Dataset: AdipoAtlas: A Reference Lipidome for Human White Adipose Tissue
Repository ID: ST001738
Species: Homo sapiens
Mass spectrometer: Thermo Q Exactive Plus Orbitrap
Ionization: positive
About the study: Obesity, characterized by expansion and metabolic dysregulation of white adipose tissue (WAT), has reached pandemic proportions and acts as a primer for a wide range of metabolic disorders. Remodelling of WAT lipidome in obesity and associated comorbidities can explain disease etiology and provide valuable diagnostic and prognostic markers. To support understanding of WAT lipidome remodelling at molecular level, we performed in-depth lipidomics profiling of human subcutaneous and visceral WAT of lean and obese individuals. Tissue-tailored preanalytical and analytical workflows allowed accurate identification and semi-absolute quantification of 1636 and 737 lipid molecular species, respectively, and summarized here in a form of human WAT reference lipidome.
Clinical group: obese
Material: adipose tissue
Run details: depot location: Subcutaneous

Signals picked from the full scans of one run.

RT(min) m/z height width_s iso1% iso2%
17.33 796.584 2.0e6 12 57 -
17.33 638.608 9.5e5 11 51 -
17.33 743.604 5.2e5 15 - -
17.34 692.559 1.6e6 15 - -
17.34 548.475 1.0e6 19 - -
17.34 745.594 5.7e5 7 - -
17.35 146.980 3.0e6 3 - -
17.35 603.438 9.3e5 10 37 -
17.36 118.065 1.9e6 6 - -
17.37 177.055 2.1e6 54 - -
17.40 102.092 3.8e6 4 - -
17.40 746.509 2.2e6 11 54 13
17.40 693.562 8.3e5 12 26 -
17.40 658.539 6.0e5 13 44 -
17.41 613.480 4.2e6 14 - -
17.41 718.574 3.8e6 18 46 -
17.41 184.073 2.7e6 13 - -
17.41 816.587 2.1e6 16 53 -
17.41 573.487 1.9e6 9 36 8
17.41 114.092 1.4e6 32 - -
17.41 772.524 1.1e6 11 44 13
17.41 629.454 9.2e5 15 - -
17.43 141.000 5.0e6 10 - -
17.43 199.188 1.7e6 27 - -
17.44 610.530 8.1e5 11 15 -
17.45 614.483 1.6e6 13 - -
17.46 765.559 4.7e6 17 - -
17.47 146.980 3.4e6 8 - -
17.47 745.581 1.7e6 12 - -
17.48 215.089 1.6e6 4 - -
17.49 780.529 8.3e5 13 - -
17.49 820.621 7.6e5 15 62 -
17.49 742.539 6.2e5 9 - -
17.49 539.523 2.5e6 10 20 -
17.49 177.055 1.9e6 4 - -
17.50 149.023 1.9e6 48 - -
17.50 214.084 1.5e6 10 - -
17.50 103.956 1.3e6 15 - -
17.51 141.000 4.7e6 4 - -
17.51 118.065 2.1e6 7 - -
17.53 102.092 2.6e6 5 - -
17.53 214.094 9.5e5 7 - -
17.54 560.501 4.6e6 10 40 9
17.54 520.509 2.9e6 11 41 8
17.54 149.023 2.0e6 7 - -
17.54 214.084 1.7e6 15 - -
17.54 103.956 1.2e6 16 - -
17.55 832.543 1.1e6 12 47 -
17.55 794.567 7.6e5 17 - -
17.56 772.584 4.7e6 18 53 -
17.56 790.571 4.5e6 22 46 -
17.56 576.475 7.2e5 10 49 -
17.56 836.615 6.7e5 10 - -
17.56 798.600 6.7e5 34 - -
17.56 832.581 7.0e5 18 58 -
17.62 159.011 2.0e6 30 - -
17.62 223.096 1.1e6 109 - -
17.63 102.092 3.6e6 6 - -
17.63 184.073 1.3e6 6 - -
17.63 606.485 1.2e6 7 41 -
17.63 726.543 9.9e5 13 55 -
17.63 722.508 5.6e5 9 - -
17.63 802.571 5.1e5 11 - -
17.64 780.589 3.5e6 15 55 -
17.64 700.527 2.9e6 12 37 13
17.64 639.495 2.6e6 8 46 11
17.64 101.079 7.1e5 241 - -
17.64 226.951 6.4e5 15 - -
17.64 655.469 6.1e5 7 - -
17.66 564.535 7.4e5 9 47 -
17.67 146.980 3.4e6 16 - -
17.67 592.518 8.9e5 7 - -
17.68 177.055 2.2e6 35 - -
17.68 856.581 1.4e6 9 51 19
17.68 1158.033 1.3e6 6 91 30
17.68 586.516 5.3e5 8 52 -
17.68 149.023 1.8e6 17 - -
17.68 184.073 1.7e6 2 - -
17.69 141.000 5.0e6 9 - -
17.69 215.089 1.6e6 19 - -
17.70 214.095 1.4e6 22 - -
17.73 753.587 3.6e6 8 48 10
17.73 544.303 7.4e5 12 - -
17.73 824.537 5.9e5 6 43 -
17.74 757.554 1.7e6 22 - -
17.75 118.065 2.1e6 8 - -
17.77 756.551 4.0e6 24 - -
17.77 768.076 7.5e5 3 41 -
17.77 770.060 7.4e5 19 53 -
17.78 798.540 1.4e6 24 - -
17.78 591.498 7.3e5 10 49 -
17.78 738.542 6.3e5 13 55 -
17.79 634.540 4.8e6 18 44 -
17.79 783.636 1.3e6 19 - -
17.79 570.509 9.9e5 10 47 14
17.79 734.614 8.7e5 13 - -
17.79 535.472 5.9e5 12 - -
17.81 214.084 1.6e6 12 - -
17.81 125.000 9.3e5 17 - -
17.81 214.085 1.5e6 12 - -
17.81 1162.354 6.6e5 7 - -
17.82 608.524 5.6e6 12 40 -
17.82 141.000 5.0e6 4 - -
17.82 102.092 2.8e6 11 - -
17.82 756.589 1.9e6 15 44 12
17.82 730.573 8.6e5 16 48 -
17.83 733.612 3.6e6 12 - -
17.83 704.558 2.0e6 12 39 -
17.83 215.089 1.7e6 7 - -
17.83 760.613 1.3e6 6 62 -
17.83 784.640 6.7e5 16 - -
17.83 636.546 6.2e5 15 - -
17.84 190.144 1.1e6 6 - -
17.84 760.538 9.4e5 15 - -
17.84 771.575 7.5e5 15 - -
17.84 1149.848 5.3e5 9 73 -
17.85 737.578 2.0e6 14 - -
17.86 684.202 1.5e6 11 47 40
17.87 118.065 2.0e6 15 - -
17.87 772.077 7.9e5 6 25 -
17.87 1149.347 5.2e5 5 - -
17.88 558.509 6.5e5 19 - -
17.88 734.603 6.0e5 11 - -
17.89 190.144 1.2e6 9 - -
17.89 1162.856 7.3e5 8 104 -
17.89 190.395 5.2e5 16 - -
17.92 760.621 2.1e6 8 - -
17.92 445.970 5.9e5 3 - -
17.93 550.628 9.1e5 4 37 -
17.93 799.544 7.6e5 16 - -
17.94 783.068 1.8e6 20 - -
17.95 726.542 1.7e6 11 44 10
17.96 103.956 9.0e5 4 - -
17.97 796.621 1.7e6 16 53 -
17.98 102.092 2.8e6 5 - -
17.98 745.556 6.5e5 11 - -
17.99 214.084 1.3e6 11 - -
17.99 807.574 1.1e6 10 - -
17.99 779.603 1.0e6 13 42 -
18.00 144.982 5.4e6 9 - -
18.00 212.074 2.1e6 38 - -
18.01 808.075 1.0e6 10 - -
18.02 214.095 1.4e6 13 - -
18.04 836.615 4.2e6 15 51 14
18.04 718.537 2.8e6 10 42 10
18.04 658.540 2.6e6 10 47 -
18.04 809.652 1.3e6 25 - -
18.04 744.553 1.3e6 10 - -
18.04 596.524 1.2e6 12 - -
18.04 746.569 1.0e6 14 54 -
18.04 900.569 8.9e5 10 59 -
18.04 848.555 6.7e5 10 52 -
18.05 850.553 2.4e6 17 53 14
18.05 118.065 1.9e6 3 - -
18.05 738.542 5.8e5 11 75 -
18.07 103.956 9.7e5 6 - -
18.08 663.495 7.7e5 9 44 -
18.09 814.623 5.5e5 10 31 -
18.10 146.980 2.8e6 8 - -
18.11 118.065 2.2e6 7 - -
18.11 214.084 1.6e6 12 - -
18.12 141.000 4.7e6 9 - -
18.12 159.030 9.9e5 5 - -
18.12 790.535 7.1e5 10 - -
18.13 149.023 1.9e6 11 - -
18.13 199.188 1.5e6 2 8 -
18.13 768.553 5.0e6 10 46 12
18.13 184.073 2.1e6 16 - -
18.13 813.620 1.4e6 13 - -
18.14 214.084 1.4e6 5 - -
18.14 821.083 5.1e5 9 71 -
18.15 141.000 4.9e6 3 - -
18.15 796.076 8.8e5 13 - -
18.16 786.637 6.9e5 6 49 -
18.17 782.605 8.1e5 13 45 -
18.17 820.582 5.5e5 12 - -
18.18 795.574 1.1e6 15 - -
18.19 214.084 1.5e6 8 - -
18.19 214.095 1.5e6 16 - -
18.19 160.023 8.8e5 33 - -
18.21 177.055 2.2e6 11 - -
18.21 445.970 5.3e5 23 - -
18.23 790.612 6.3e5 17 - -
18.25 146.980 3.1e6 12 - -
18.25 796.579 6.1e5 25 63 -
18.26 876.569 4.2e6 11 50 13
18.26 748.584 3.4e6 16 41 13
18.26 809.083 2.0e6 11 - -
18.26 824.555 2.0e6 12 48 15
18.26 818.605 8.6e5 15 59 -
18.26 866.541 5.8e5 11 53 32
18.26 798.093 5.4e5 5 - -
18.29 102.092 3.2e6 18 - -
18.30 118.065 2.1e6 4 - -
18.31 177.055 2.3e6 10 - -
18.32 752.558 1.2e6 12 59 13
18.35 445.636 6.2e5 29 - -
18.36 744.553 2.5e6 11 46 10
18.36 1129.955 1.3e6 7 80 35
18.36 734.625 7.1e5 16 - -
18.37 639.495 1.9e6 9 44 -
18.37 223.096 1.3e6 52 - -
18.38 586.541 6.5e5 7 52 -
18.39 612.556 2.3e6 12 - -
18.39 733.621 1.7e6 11 - -
18.39 579.438 1.4e6 10 36 -
18.39 568.502 1.1e6 10 - -
18.39 796.621 9.7e5 12 - -
18.39 776.559 9.0e5 9 54 -
18.39 786.637 5.3e5 3 - -
18.39 605.454 3.9e6 15 38 -
18.39 285.242 3.4e6 9 19 -
18.39 339.289 2.9e6 11 27 -
18.39 634.540 2.7e6 9 46 -
18.39 1155.971 1.6e6 11 66 -
18.39 524.540 1.1e6 9 39 10
18.39 102.128 5.9e5 89 - -
18.40 541.483 9.1e5 9 35 -
18.42 567.498 2.8e6 10 - -
18.42 118.065 2.2e6 11 - -
18.43 146.980 3.2e6 13 - -
18.44 666.514 1.5e6 13 - -
18.44 613.560 1.1e6 11 - -
18.44 657.467 7.5e5 11 45 -
18.45 313.273 5.8e6 11 22 3
18.45 311.258 5.3e6 11 20 -
18.45 660.556 5.0e6 11 51 11
18.45 214.084 1.8e6 20 - -
18.46 665.511 3.3e6 13 - -
18.46 103.956 1.2e6 24 - -
18.46 184.073 9.0e5 3 - -
18.47 141.000 5.1e6 12 - -
18.47 214.095 1.6e6 33 - -
18.48 177.055 2.2e6 8 - -
18.49 214.085 1.6e6 21 - -
18.49 686.571 7.5e5 11 52 -
18.50 550.556 3.2e6 11 40 7
18.50 1181.986 1.0e6 12 71 38
18.50 800.615 6.7e5 11 - -
18.50 797.652 6.6e5 25 - -
18.50 691.527 6.1e5 11 - -
18.50 681.485 5.7e5 13 41 -
18.50 667.518 5.2e5 12 - -
18.51 184.073 1.3e6 3 - -
18.51 214.085 1.2e6 3 - -
18.51 160.023 7.7e5 35 - -
18.52 102.092 3.8e6 4 - -
18.52 118.065 2.0e6 10 - -
18.52 746.624 8.9e5 12 - -
18.53 616.529 5.1e5 8 - -
18.55 720.580 3.4e6 13 18 -
18.55 149.023 2.2e6 24 - -
18.55 834.597 2.1e6 15 53 -
18.55 103.956 1.1e6 5 - -
18.55 772.611 1.0e6 9 - -
18.55 837.619 6.6e5 14 - -
18.55 572.537 6.6e5 6 49 -
18.56 745.620 2.1e6 17 - -
18.56 834.558 5.7e5 10 50 -
18.56 666.639 5.5e5 10 45 -
18.57 215.089 1.8e6 40 - -
18.57 159.030 1.1e6 27 - -
18.58 141.000 5.0e6 7 - -
18.60 774.600 5.4e6 16 - -
18.60 740.556 3.6e6 14 45 9
18.60 816.587 2.1e6 13 - -
18.60 796.611 1.9e6 11 - -
18.60 103.956 1.1e6 5 - -
18.60 776.606 6.9e5 16 19 -
18.60 796.583 6.5e5 15 - -
18.63 775.603 2.5e6 16 - -
18.63 184.073 1.6e6 18 - -
18.63 728.558 1.5e6 12 59 13
18.63 817.590 8.9e5 13 - -
18.64 724.524 7.0e5 9 39 -
18.64 770.569 6.4e5 12 54 -
18.65 146.980 3.7e6 5 - -
18.66 702.542 3.8e6 10 43 -
18.66 214.085 1.3e6 5 - -
18.68 602.522 2.9e6 8 - -
18.68 593.514 2.1e6 11 46 -
18.68 619.529 1.6e6 8 48 -
18.69 657.485 2.6e6 15 - -
18.69 212.074 2.4e6 76 - -
18.69 664.587 2.1e6 10 42 -
18.69 430.380 1.0e6 11 31 -
18.69 771.635 9.8e5 13 39 -
18.69 775.543 7.6e5 12 - -
18.69 683.482 7.1e5 11 40 -
18.69 1208.002 5.6e5 9 80 37
18.70 820.621 9.3e5 20 65 -
18.70 638.571 2.8e6 12 46 -
18.70 603.525 6.9e5 8 34 -
18.70 822.637 5.4e5 28 59 -
18.71 631.469 4.7e6 18 44 -
18.71 337.273 3.5e6 10 26 3
18.71 146.980 3.3e6 3 - -
18.71 102.092 3.0e6 4 - -
18.71 643.518 2.4e6 10 18 -
18.71 774.540 1.7e6 10 - -
18.71 537.487 1.3e6 15 - -
18.71 658.488 1.2e6 15 - -
18.71 778.574 6.0e5 13 70 15
18.71 618.505 5.9e5 12 - -
18.75 214.084 1.6e6 17 - -
18.76 772.622 4.6e6 16 52 15
18.76 146.980 3.2e6 4 - -
18.76 572.525 1.4e6 26 38 -
18.79 103.956 1.2e6 8 - -
18.81 146.980 3.9e6 3 - -
18.82 768.588 1.8e6 21 - -
18.82 793.591 8.2e5 18 - -
18.83 141.000 5.1e6 12 - -
18.83 214.084 1.8e6 5 - -
18.83 199.189 1.8e6 88 8 -
18.85 118.065 2.0e6 19 - -
18.86 102.092 3.2e6 7 - -
18.86 797.624 1.8e6 29 - -
18.86 792.587 1.5e6 19 - -
18.86 223.096 1.2e6 9 - -
18.86 769.591 9.3e5 23 - -
18.86 665.511 6.1e5 9 - -
18.87 566.551 1.2e6 10 38 7
18.89 758.221 1.0e6 10 57 43
18.90 796.621 3.9e6 25 - -
18.90 588.532 1.5e6 8 38 8
18.90 742.573 1.2e6 19 - -
18.90 164.013 1.1e6 48 - -
18.90 839.635 8.1e5 16 - -
18.90 223.096 1.3e6 3 - -
18.91 141.000 5.1e6 10 - -
18.93 667.527 1.4e6 12 - -
18.93 838.631 1.4e6 15 - -
18.94 102.092 3.4e6 10 - -
18.94 149.023 2.5e6 15 - -
18.94 214.095 1.8e6 6 9 -
18.94 103.956 1.2e6 13 - -
18.94 570.547 5.4e5 10 - -
18.95 177.055 2.4e6 29 - -
18.95 114.092 1.5e6 71 - -
18.95 214.098 5.4e5 3 - -
18.95 818.603 5.4e5 22 59 -
18.96 728.558 1.4e6 12 52 12
18.96 662.571 1.1e6 12 44 -
18.96 668.530 6.8e5 11 - -
18.97 614.548 1.2e6 9 43 -
18.98 214.084 2.0e6 18 - -
18.99 146.980 3.5e6 4 - -
18.99 647.501 5.2e5 10 53 -
19.00 578.483 5.8e5 23 22 -
19.01 605.584 9.0e5 9 42 -
19.01 642.545 5.1e5 8 - -
19.03 146.980 3.4e6 4 - -
19.03 629.511 1.6e6 9 48 9
19.03 577.480 1.6e6 22 - -
19.03 592.566 1.0e6 8 40 -
19.03 619.470 7.5e5 9 40 -
19.03 666.579 5.3e5 11 - -
19.04 603.496 3.6e6 9 40 -
19.04 598.540 2.7e6 10 42 7
19.04 563.503 1.4e6 9 39 -
19.04 624.556 1.3e6 11 45 -
19.04 968.709 1.1e6 10 66 -
19.04 901.637 1.0e6 11 51 -
19.05 591.496 2.5e6 12 42 -
19.05 184.073 1.3e6 13 - -
19.05 552.506 6.5e5 10 21 -
19.05 299.258 6.2e5 12 20 -
19.05 607.470 5.3e5 11 - -
19.06 159.030 1.1e6 21 - -
19.09 141.000 5.3e6 10 - -
19.09 118.065 2.0e6 15 - -
19.09 214.095 1.6e6 7 - -
19.09 587.544 7.6e5 15 - -
19.10 146.980 3.7e6 6 - -
19.10 177.055 2.5e6 10 - -
19.13 942.694 2.5e6 10 59 -
19.13 814.631 2.3e6 36 48 -
19.13 586.540 2.0e6 16 - -
19.13 551.503 1.8e6 13 - -
19.13 964.675 5.1e5 10 62 -
19.14 184.073 1.7e6 4 - -
19.15 214.085 1.6e6 9 - -
19.17 849.606 8.2e5 12 48 16
19.20 781.619 5.5e6 14 48 15
19.22 811.601 4.6e6 19 25 -
19.22 184.073 2.4e6 5 - -
19.22 878.585 2.3e6 21 - -
19.22 219.174 9.2e5 33 - -
19.22 758.605 8.1e5 32 53 -
19.22 549.507 8.7e5 9 22 -
19.24 784.582 1.2e6 19 45 -
19.24 754.574 6.1e5 8 48 -
19.25 548.504 2.0e6 10 - -
19.25 809.116 5.8e5 9 - -
19.26 159.011 2.3e6 99 - -
19.26 159.030 1.2e6 4 - -
19.27 214.084 1.6e6 10 - -
19.28 811.099 5.6e5 11 21 -
19.28 809.618 5.5e5 13 - -
